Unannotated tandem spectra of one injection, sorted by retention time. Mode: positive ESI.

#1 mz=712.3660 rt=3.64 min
111.0469 15
115.0860 16
133.0602 16
147.0461 21
177.0556 21
185.1624 22
187.1050 32
192.1808 13
203.1191 13
213.1584 24
229.1550 100
230.1550 22
244.1254 20
310.1545 16
361.0231 13
378.2005 13
388.1500 13
388.1861 13
415.2192 13
454.2411 20
475.2138 13
483.0852 13
486.2552 26
526.6964 14
581.3148 18
598.2739 14
599.3411 20
679.7690 13

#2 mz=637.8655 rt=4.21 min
86.0984 20
129.1055 13
136.0749 23
171.1499 22
175.0420 18
175.1196 17
199.1489 15
199.1798 51
207.0646 42
213.1616 22
227.1748 100
228.1771 26
261.1255 14
312.2250 15
326.2455 44
326.2852 13
327.2466 33
358.1844 16
367.2209 13
397.3182 13
425.3126 27
446.1906 15
489.3022 26
553.8159 13
588.3736 16
589.3817 13
628.8637 14
637.8616 24

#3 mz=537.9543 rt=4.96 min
77.9678 14
129.1011 22
130.1095 17
136.0770 51
137.0309 13
150.0014 13
175.1152 13
184.0768 16
189.0913 21
201.1232 100
202.1232 24
203.1263 13
218.2196 13
229.1190 33
249.1839 12
265.1075 14
279.0995 16
280.0986 19
363.1789 13
380.1474 19
392.1152 13
392.1825 41
405.2054 15
446.2492 14
507.2391 14
507.4854 23
509.6955 16
518.2861 37

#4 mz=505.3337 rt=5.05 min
71.9236 9
130.0663 12
133.1013 23
145.0495 11
149.0266 10
151.0793 12
152.0484 10
157.1323 10
159.0944 11
184.0777 10
191.1429 13
195.1432 10
206.1604 10
209.1250 12
232.1331 10
236.9737 10
242.1425 15
250.1103 11
261.1766 13
289.0989 11
291.1270 10
295.8470 15
331.0732 12
356.1403 10
377.0950 11
400.2458 9
475.7288 12
505.3331 100

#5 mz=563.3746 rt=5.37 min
109.0989 11
129.1047 14
130.0891 13
133.0876 15
136.0740 14
136.0902 11
141.0956 14
147.0436 15
156.1100 14
156.1274 12
163.1113 13
197.1311 11
200.0388 13
207.9741 17
269.9424 15
275.1108 12
279.9756 14
324.9819 12
349.1416 12
387.2378 12
390.2282 12
390.2636 14
397.0393 14
443.8423 13
482.2420 16
504.3960 11
511.7712 13
563.3735 100

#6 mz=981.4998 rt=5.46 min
68.8964 8
129.1025 12
132.1011 6
136.0693 7
147.0725 6
177.1669 6
203.1122 6
228.1318 7
272.0891 6
332.1414 7
342.1641 6
441.3832 7
478.1256 6
541.3635 7
575.2626 6
600.3806 6
601.3065 7
645.3206 6
661.2794 7
661.8112 6
700.2211 7
741.8076 7
776.3260 7
787.3425 6
839.0916 6
930.3900 6
979.4718 12
981.5012 100

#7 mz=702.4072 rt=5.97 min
110.0740 6
112.1156 5
141.0060 5
145.8360 5
150.0624 5
158.8315 5
169.1362 6
184.0753 5
225.0170 6
227.1781 6
229.1518 5
243.1492 5
282.1319 6
287.1744 11
289.1547 6
331.9052 8
333.1819 100
334.1845 16
334.2256 8
402.2394 6
409.9887 5
411.1810 6
430.2433 5
446.2624 12
466.2129 5
474.2611 19
475.2761 5
587.3380 16

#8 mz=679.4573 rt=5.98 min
133.0900 6
144.0793 6
156.9830 5
167.0830 6
191.1102 7
201.0946 9
241.0799 6
295.1195 6
320.9131 6
328.1252 7
333.1095 6
368.1816 5
377.7250 8
380.1745 6
381.7459 7
430.7733 7
441.1704 6
459.5454 6
479.2914 7
521.3585 7
582.2784 6
583.3638 5
584.3678 7
641.2421 6
648.3391 6
664.2068 6
677.3454 6
679.4578 100

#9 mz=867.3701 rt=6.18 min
90.0581 5
103.0801 5
104.9778 6
120.0844 4
137.1078 6
143.1194 5
147.1207 6
160.9958 6
202.0852 5
204.1079 5
254.1064 4
267.1377 5
272.1657 5
281.1411 7
324.2227 5
354.1853 6
371.1551 6
437.1911 5
449.3092 5
453.1667 100
454.1725 21
454.2354 6
455.1723 12
504.3113 5
565.1191 4
716.9954 5
725.2589 4
851.2277 5

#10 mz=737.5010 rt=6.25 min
133.1037 14
156.0852 14
182.0956 14
267.2157 12
274.9428 16
282.3389 14
293.2069 15
301.2812 16
318.3048 21
348.0839 13
424.7093 20
437.1939 56
438.1914 27
455.2091 15
470.3856 15
482.7705 14
484.1036 14
497.1054 13
503.5215 14
537.2966 12
542.7799 16
551.1201 22
618.2364 13
628.7144 14
642.3147 12
665.1447 14
665.3344 18
737.5045 100

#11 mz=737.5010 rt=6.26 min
115.0946 11
117.8880 9
135.1250 11
155.1133 11
159.1148 10
185.0773 10
203.1379 10
215.1591 14
216.8946 12
229.1599 10
273.9813 10
280.8446 10
318.3024 16
323.2179 12
324.0583 12
437.1930 39
438.2819 13
464.0096 10
494.8523 10
506.2463 10
541.2899 12
579.5477 11
589.7857 12
597.7830 11
603.5269 13
643.2676 16
701.0531 10
737.5008 100

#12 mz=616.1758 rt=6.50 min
72.0957 6
104.1085 7
110.0708 7
121.0994 5
133.1047 6
144.0793 6
192.8896 6
240.1579 6
244.2198 6
245.1931 5
252.2719 5
282.2790 8
285.0744 6
321.2373 6
349.2754 5
357.1432 5
367.0573 5
369.2313 5
371.1704 5
371.2432 6
449.3076 6
458.2722 6
530.5765 5
539.2243 5
557.1619 37
558.1673 25
561.6229 5
616.1768 100

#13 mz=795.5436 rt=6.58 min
141.1004 10
144.0674 13
176.1339 11
188.1430 13
199.1823 14
252.9860 11
255.1596 13
261.1642 12
291.2191 10
301.1765 15
357.1470 13
385.1246 11
416.1378 10
437.0882 11
441.3439 12
442.3362 11
458.2935 13
461.2644 11
470.4977 14
474.1869 17
475.2137 11
496.7820 11
497.7217 12
506.2551 13
560.2342 12
734.3345 10
738.2829 13
795.5426 100

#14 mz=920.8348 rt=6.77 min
148.1255 40
161.0905 40
162.0999 40
183.1245 41
209.9166 38
314.1476 41
332.1584 100
333.1458 44
356.1858 34
405.2609 36
464.3819 34
468.3313 53
473.2742 59
476.2733 34
516.2843 42
516.8746 36
517.2723 37
530.2377 46
530.3063 37
568.0007 37
592.3661 79
596.2405 42
627.3095 36
737.8884 37
761.9157 47
781.3914 44
821.1768 41
887.3643 39

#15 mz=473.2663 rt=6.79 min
120.9684 6
175.0540 7
198.0282 6
229.0847 6
241.0306 7
254.1858 6
268.1427 6
281.1578 6
290.9342 6
295.2084 7
311.2197 6
313.2738 10
317.1709 6
353.2545 6
357.1358 6
406.8353 6
413.2637 6
415.2201 20
416.6936 5
421.1324 5
423.2073 6
423.2891 8
433.2303 100
434.2347 20
435.3860 5
467.2098 5
468.2171 6
470.3254 6

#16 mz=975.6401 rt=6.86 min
104.1086 26
106.8846 11
184.0689 14
232.1396 7
278.1195 9
316.1698 7
337.2402 8
386.6945 11
459.2577 10
478.3283 12
482.3645 7
493.3719 7
495.6927 8
496.3387 100
496.7067 9
497.3399 50
498.3486 8
500.1061 7
518.3213 31
519.3181 17
522.3576 8
534.2690 8
545.3348 7
710.6913 10
732.5149 8
867.5681 8
880.9278 8
919.0231 7

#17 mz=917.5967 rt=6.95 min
105.1264 2
155.0101 5
266.2881 3
267.2914 2
284.2956 5
308.2941 4
339.2883 35
339.3443 2
340.2904 7
419.2557 3
420.2908 4
438.2967 54
439.2997 11
440.3008 2
460.2780 5
462.2973 23
463.3020 7
480.3072 100
481.3121 27
482.2605 6
482.3084 6
482.3595 13
483.2652 3
503.2979 4
524.2560 2
544.3287 3

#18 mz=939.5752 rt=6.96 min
105.1101 9
155.0165 8
216.0578 8
246.9890 8
339.2944 9
417.2380 10
426.1684 8
438.3039 17
453.3190 8
459.2476 10
460.2768 34
460.3805 11
461.2726 14
463.2939 15
482.2556 14
482.3739 12
484.2780 7
495.2274 9
497.3443 9
498.2312 8
502.2912 100
503.2981 10
504.2892 8
504.3481 20
522.3539 21
525.2640 8
544.3355 10
545.3282 10

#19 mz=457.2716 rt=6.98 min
97.0302 11
125.0024 9
146.0004 8
170.2222 9
176.9915 39
180.9602 11
198.9693 8
210.9704 11
241.9760 8
266.2845 18
281.1946 9
313.2880 10
314.2756 9
337.2768 12
347.9729 8
357.7072 7
363.0317 10
364.2611 8
396.2400 10
399.2246 24
415.2707 8
417.2381 100
418.2374 13
420.2127 9
433.2568 8
443.2818 8
451.2191 8
452.2074 9

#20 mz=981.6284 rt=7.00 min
104.1066 18
105.1124 6
118.0262 6
290.0942 6
309.0565 7
363.9604 6
386.1322 6
392.2354 6
400.0162 6
411.2178 8
413.1873 7
480.3353 8
485.2635 16
486.2647 9
497.3393 6
502.3289 8
518.3224 12
522.3584 12
523.3530 13
524.3690 6
534.3109 6
540.3242 7
544.2635 6
544.3359 100
545.3408 49
546.3329 7
737.3928 7
869.3967 6

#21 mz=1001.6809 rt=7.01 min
104.1092 28
184.0738 11
213.1869 4
224.1028 4
438.2930 4
460.2634 4
480.3438 43
480.4111 4
481.1521 4
481.3470 8
481.4156 4
482.3501 6
483.3493 5
483.3959 4
487.2804 4
496.3351 4
518.3226 6
522.3533 100
522.4580 4
523.3612 25
524.3591 4
524.3955 4
544.3390 15
544.3888 4
545.3334 7
625.5789 4
856.3810 4
1001.6940 13

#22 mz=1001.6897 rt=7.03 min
104.1085 13
376.2702 9
404.0657 8
477.0358 9
480.3445 29
480.6680 9
481.3474 20
482.3663 9
498.8003 10
499.4665 9
504.1689 9
504.3921 9
512.2936 8
518.3197 13
519.3320 11
522.2716 8
522.3555 100
523.3565 15
535.2669 16
544.3290 12
545.3404 21
555.9564 8
564.3260 9
579.1221 8
919.2860 8
943.5403 8
944.9941 9
1001.6825 8

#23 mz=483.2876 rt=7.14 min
104.1090 5
120.9731 5
146.0008 9
176.9917 13
181.0217 4
195.0021 5
217.1729 5
220.0326 4
240.0986 7
242.2854 6
254.0243 5
291.1344 5
310.3111 9
313.2769 5
313.3239 5
329.1308 5
397.1705 5
425.2442 12
433.4058 5
441.2253 4
443.2509 100
444.2567 14
459.2193 13
460.2256 6
480.3426 13
481.2042 7
481.3472 8
481.3844 5

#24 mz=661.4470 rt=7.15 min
126.0179 13
140.0658 13
170.1159 19
229.1548 42
243.2858 13
244.1112 12
269.1528 11
276.1011 13
303.9891 11
308.9451 16
335.2392 16
337.9453 12
345.1900 16
351.2474 15
362.2295 13
363.2893 18
373.1342 11
383.1807 14
421.2282 12
428.2523 12
473.2833 13
499.1866 11
582.2693 14
617.2142 12
618.2220 11
624.5349 16
659.3033 12
661.4501 100

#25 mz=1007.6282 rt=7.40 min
106.0517 2
184.0723 6
216.0644 5
216.0988 2
217.0700 2
310.3016 4
341.3029 27
342.3039 11
344.3258 3
421.2765 7
461.2632 2
464.3102 17
465.3224 5
476.3840 2
481.1642 2
481.8534 2
482.3228 100
483.3259 31
484.3319 2
508.3022 4
524.3683 11
525.3694 7
526.3135 4
527.3109 4
549.2859 3
593.2756 2
781.3353 2
948.0750 2

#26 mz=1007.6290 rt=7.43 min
106.0507 5
216.0615 2
249.0273 2
310.3116 7
313.8378 3
341.3057 24
342.3086 8
372.8538 3
421.2723 6
422.2947 2
464.3105 16
465.3232 4
470.2910 3
482.3232 100
483.3260 29
484.3313 3
485.3287 3
504.3028 6
509.2923 3
520.2836 3
524.3705 7
525.2344 2
525.3752 4
526.1127 2
526.2889 33
527.2809 8
527.3243 4
548.2820 3

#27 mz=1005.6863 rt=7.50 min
104.1076 6
184.0734 6
242.9819 3
286.0856 3
341.3008 3
370.3744 3
381.2528 3
389.1846 3
408.4808 3
421.2629 3
464.3135 3
470.5236 3
487.2766 4
506.3560 4
524.2538 3
524.3694 100
524.4583 3
524.5218 4
525.3740 39
525.4349 3
525.6202 3
526.3761 5
546.3520 18
547.3643 3
548.3583 5
549.3646 3
945.4030 3
1003.6983 3

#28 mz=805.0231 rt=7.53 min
89.0630 8
104.1068 12
104.1221 10
178.0572 6
342.1534 6
348.9005 7
395.2672 7
417.4448 8
421.3121 7
456.2916 7
487.2751 9
504.3106 13
505.3255 6
524.3635 6
526.3773 12
529.3642 7
543.3485 9
546.3534 100
546.4370 8
547.3564 28
548.3547 7
563.3300 7
601.3168 7
665.5825 7
667.6083 6
754.5760 6
761.3568 7
801.6424 6

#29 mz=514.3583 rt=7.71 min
86.0960 41
104.1114 100
107.9642 38
108.0840 44
117.0928 68
133.0870 39
140.0658 40
143.0182 58
155.0093 40
175.1318 61
177.1110 45
184.0743 45
195.0658 44
211.1455 42
227.0853 44
241.2005 37
263.1454 43
266.0700 38
301.2769 77
313.2065 44
329.2137 51
341.3099 90
354.2342 38
387.2876 40
388.2559 38
407.1081 40
495.3881 45
496.3968 43

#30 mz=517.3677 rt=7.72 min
86.1071 7
91.0058 8
117.0975 9
125.1335 8
143.0148 14
191.1241 7
208.0603 11
232.1791 7
234.9223 7
237.1089 9
242.2853 9
264.1572 8
278.2125 10
318.2694 8
331.2165 13
333.3311 9
357.1735 7
362.0438 9
379.3264 8
394.2956 9
446.2709 7
447.2959 10
450.1637 7
466.0415 11
472.2934 8
473.2972 9
502.7281 8
517.3730 100

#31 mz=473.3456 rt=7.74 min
139.0747 10
140.1434 6
149.0633 8
151.0747 7
180.0307 11
180.1214 6
189.9305 6
193.1244 9
199.0309 9
223.9151 8
226.0858 7
235.1263 7
264.2701 10
267.0760 8
292.2444 9
303.0573 6
335.1808 7
343.0915 7
347.1204 8
373.6948 10
391.1636 7
393.0293 11
393.1988 10
415.2907 7
417.2943 10
432.9877 8
459.3154 9
473.3456 100

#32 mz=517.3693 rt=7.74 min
95.0897 11
103.0216 9
140.0657 10
149.9942 9
152.0806 12
161.1195 12
175.1328 9
182.0554 9
196.9526 10
209.0736 9
214.1281 10
240.9565 14
242.2817 10
244.1453 9
283.1746 11
293.1771 9
305.1442 9
306.2529 10
315.2232 9
331.2003 16
387.1363 9
430.1589 9
437.2046 10
447.2791 13
473.3089 9
474.2912 10
515.3799 10
517.3704 100

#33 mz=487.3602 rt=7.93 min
121.1017 10
125.1135 7
149.0220 8
163.0961 9
173.0948 8
176.9961 9
182.8959 9
233.1310 8
233.1917 14
242.2883 11
256.1831 8
262.9920 8
293.1695 7
320.0414 8
321.2659 8
341.1942 9
341.2934 7
343.2278 7
356.3060 8
367.1989 12
372.1094 8
379.0282 8
388.2558 7
445.2718 9
451.3030 9
460.2916 12
485.4036 9
487.3626 100

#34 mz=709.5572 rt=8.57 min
83.0976 14
166.0927 17
184.0753 13
185.0746 13
207.1237 14
222.9109 14
237.0812 12
263.2016 15
275.0385 14
289.2177 14
302.1406 13
305.2394 19
327.2257 13
349.2114 23
350.2271 18
351.2507 65
352.2554 32
353.1723 12
353.2667 100
354.2673 31
355.2749 15
379.2825 95
380.2775 22
397.1822 15
403.1948 15
429.2606 13
525.2941 14
707.5085 12

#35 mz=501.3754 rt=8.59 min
109.1011 8
141.0202 5
142.9507 5
149.0682 6
163.9961 7
184.0727 5
193.0803 10
208.1779 5
224.0997 6
225.1484 6
259.0548 6
261.1258 7
275.8304 5
278.2523 5
283.2590 7
297.2751 5
308.1275 6
322.2145 7
363.2817 5
387.1483 6
399.2212 6
441.5258 6
457.3581 7
466.1789 6
498.3786 6
499.3687 6
499.4576 5
501.3769 100

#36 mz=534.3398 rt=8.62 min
89.0068 7
123.0389 7
125.0047 6
159.1199 6
176.1078 6
196.0695 6
210.1820 7
217.1613 7
222.1093 21
223.0922 11
223.1219 6
240.1028 6
265.1728 6
300.0889 9
327.8520 6
335.1375 6
366.1479 6
422.2137 42
423.2109 11
462.3073 8
473.3355 7
476.4024 7
478.2838 9
479.2703 6
490.3745 6
491.3337 7
531.4614 6
534.3384 100

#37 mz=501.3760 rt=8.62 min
138.0617 7
144.0986 6
149.0562 6
151.0846 9
154.0926 6
179.0362 8
184.9558 7
186.9944 8
187.0950 7
194.0511 6
195.0622 6
197.0812 7
220.1802 7
222.9586 6
223.0655 6
224.0641 8
237.1304 8
241.0895 6
257.1356 6
268.0746 6
323.2682 7
357.2639 8
363.3009 8
379.2028 7
392.8761 6
457.2594 6
499.3513 6
501.3763 100

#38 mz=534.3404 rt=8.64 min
89.0053 4
118.0845 4
134.1057 4
144.0175 5
168.1332 4
170.0641 4
186.0198 4
205.0749 4
219.1107 6
220.1016 5
221.0748 4
242.2979 4
269.2182 4
288.1541 5
296.1898 5
316.3469 4
342.0470 6
366.1546 6
379.2183 4
422.2157 12
423.2115 8
424.2333 5
474.2961 5
478.2800 7
497.2745 7
517.4133 4
531.3147 5
534.3381 100

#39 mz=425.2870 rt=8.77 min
95.0858 10
98.9922 15
107.0840 10
119.0823 8
127.0766 11
135.0949 8
135.1226 10
167.0984 9
173.0790 9
174.0926 13
181.1232 10
182.0420 12
195.1406 12
197.0753 9
212.8355 11
227.0702 8
244.1514 8
256.0081 8
273.2577 9
315.3008 12
324.3289 10
363.2586 8
407.3445 8
419.2496 8
422.7655 8
423.2692 21
423.3134 9
425.2864 100

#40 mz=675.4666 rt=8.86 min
205.0900 14
222.8753 11
241.1386 13
245.1714 12
260.1564 11
267.1212 14
283.2617 17
293.1551 16
300.1954 11
306.1708 20
309.1366 14
349.2272 11
371.2510 12
455.3577 14
499.2841 11
499.4307 13
557.3820 11
558.5511 12
564.3021 11
565.2517 12
615.5803 11
616.3804 18
630.1858 11
655.1650 12
672.5428 11
673.4091 14
673.4607 11
675.4613 100

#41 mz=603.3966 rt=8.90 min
100.0810 16
131.0342 17
132.1035 16
140.0729 19
196.1473 14
203.1691 14
213.1520 13
219.1018 15
239.0996 13
252.1237 14
257.1068 14
279.2048 16
302.8223 14
307.1995 15
349.3723 19
381.2725 22
409.2287 16
409.2677 20
410.2920 17
413.2399 14
430.2251 15
491.2701 25
514.4916 14
516.9112 14
521.3952 23
543.3771 33
544.3877 17
603.4014 100

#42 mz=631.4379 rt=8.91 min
80.9500 14
82.9003 11
108.0841 13
117.0951 13
119.9560 11
137.0591 17
157.1202 14
185.9112 13
231.0628 17
243.2889 13
244.0305 13
251.0958 11
253.1348 11
280.1722 21
284.0084 15
332.9647 13
343.1727 12
368.2773 13
372.1556 14
389.2515 12
401.2535 12
463.1879 11
464.1253 14
466.1103 14
541.2993 12
623.1844 14
628.4059 14
631.4385 100

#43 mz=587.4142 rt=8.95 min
139.1144 13
169.0423 11
173.1286 12
175.0827 12
182.1009 14
220.9266 13
223.1791 14
244.1367 15
249.1069 11
262.1426 23
267.0855 11
279.1446 14
283.2614 12
296.1481 12
318.1874 12
322.2354 11
336.2549 11
340.3022 13
352.9067 12
354.2299 11
405.2246 14
421.2546 41
423.2591 18
424.2544 12
530.3564 20
547.9323 11
585.3948 24
587.4122 100

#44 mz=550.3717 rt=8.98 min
133.0900 25
165.1717 14
175.1302 15
190.1289 16
223.0634 26
224.9514 18
233.1189 16
235.1324 17
243.2904 16
247.1018 16
263.1339 14
311.2512 14
319.2097 16
322.1672 18
322.2107 14
323.1766 17
336.1786 15
355.0675 18
370.7570 15
378.2339 14
379.2390 21
392.2469 21
449.1645 15
497.9745 16
515.8493 17
547.3326 16
548.3730 17
550.3674 100

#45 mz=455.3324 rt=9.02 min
95.0840 13
112.9994 26
145.1026 14
153.1293 11
169.0288 10
181.0566 13
189.0195 9
203.0106 10
215.9502 11
219.0489 13
221.0955 11
239.0997 14
243.0844 11
308.3022 9
341.3114 12
341.3488 17
342.3081 11
359.0169 12
389.2242 11
395.2793 12
416.2640 12
417.2623 12
437.3423 10
449.2240 12
453.2863 10
453.3286 12
453.3921 11
455.3351 100

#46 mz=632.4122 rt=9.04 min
140.0681 8
215.0774 10
216.0639 7
236.0966 8
236.1333 7
243.2857 7
252.2593 7
265.1693 7
281.1335 7
283.1880 7
284.8497 7
335.2536 7
357.1432 7
376.2816 8
458.2525 7
460.2638 22
461.2665 7
485.2240 8
520.2851 12
521.2888 12
567.3898 7
572.3898 17
573.2527 7
573.3938 12
575.3444 7
629.3589 13
630.4114 11
632.4117 100

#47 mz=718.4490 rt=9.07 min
131.0545 9
181.0483 10
184.0721 29
203.0970 9
221.1780 9
265.1045 9
326.9416 9
335.2207 10
348.2508 10
363.2865 14
365.2961 9
365.3835 10
374.1637 12
376.3239 10
377.2956 12
393.2460 10
436.3155 9
546.3022 14
547.3028 15
606.3304 11
628.5349 9
658.4279 25
659.4378 14
716.3535 9
716.4382 13
716.5195 9
716.5561 9
718.4490 100

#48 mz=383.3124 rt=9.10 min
95.0839 9
97.0655 14
109.1032 10
109.1177 9
111.1182 8
117.0671 9
123.0816 13
135.1241 12
144.9995 9
149.1289 10
159.1223 8
163.1495 8
175.0119 12
199.0338 7
202.1645 10
205.1915 7
206.0410 8
208.1034 13
208.2124 7
249.1560 6
303.0644 10
309.2381 7
323.1358 13
324.3246 24
325.3254 7
332.2178 9
352.0638 7
383.3127 100

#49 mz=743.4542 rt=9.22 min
81.0752 5
89.0743 3
184.0746 22
218.1494 3
265.1110 5
265.2470 4
290.0939 4
302.1825 3
306.2804 6
308.2903 6
314.3098 4
337.1161 3
343.3272 4
376.2083 4
383.2235 100
384.2244 24
385.2182 8
386.2204 4
401.2732 4
404.7610 4
419.3760 4
461.2175 3
569.2618 3
605.5512 7
606.5559 4
607.5547 4
684.5143 5
740.4805 3

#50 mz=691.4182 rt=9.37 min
117.0920 8
134.1310 8
138.0616 9
153.1022 9
175.1344 14
184.0737 8
189.1206 10
190.1663 8
267.1250 8
282.2791 15
311.2585 8
312.2869 8
362.3049 10
390.2130 8
391.3192 10
413.2761 10
430.3076 8
446.2013 8
451.2907 9
465.2910 8
491.2816 8
505.3274 17
561.3738 8
563.3726 8
588.0046 8
631.1347 8
689.4447 13
691.4205 100

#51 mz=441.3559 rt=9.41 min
91.0570 14
95.0859 10
105.9065 10
107.0840 8
109.0679 8
110.8522 8
116.0541 10
129.9759 10
133.1015 9
135.1134 10
140.0752 10
156.1374 9
159.1148 9
160.0791 9
163.1520 13
195.1352 9
215.0775 9
240.1827 10
245.2212 8
267.1151 8
321.2089 13
389.6672 14
399.2639 11
405.3291 9
411.3666 11
424.4227 8
439.2395 8
441.3543 100

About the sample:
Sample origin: Mus musculus
MS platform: maXis
Preparation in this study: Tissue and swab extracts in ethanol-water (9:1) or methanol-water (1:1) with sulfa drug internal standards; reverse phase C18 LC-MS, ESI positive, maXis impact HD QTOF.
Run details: health: healthy; method: extraction methanol-water (1:1); C18 positive ESI; sex: female; extract: methanol-water (1:1); genotype: germ free
Title: 3D Germ Free and Specific Pathogen Free Mice
Accession: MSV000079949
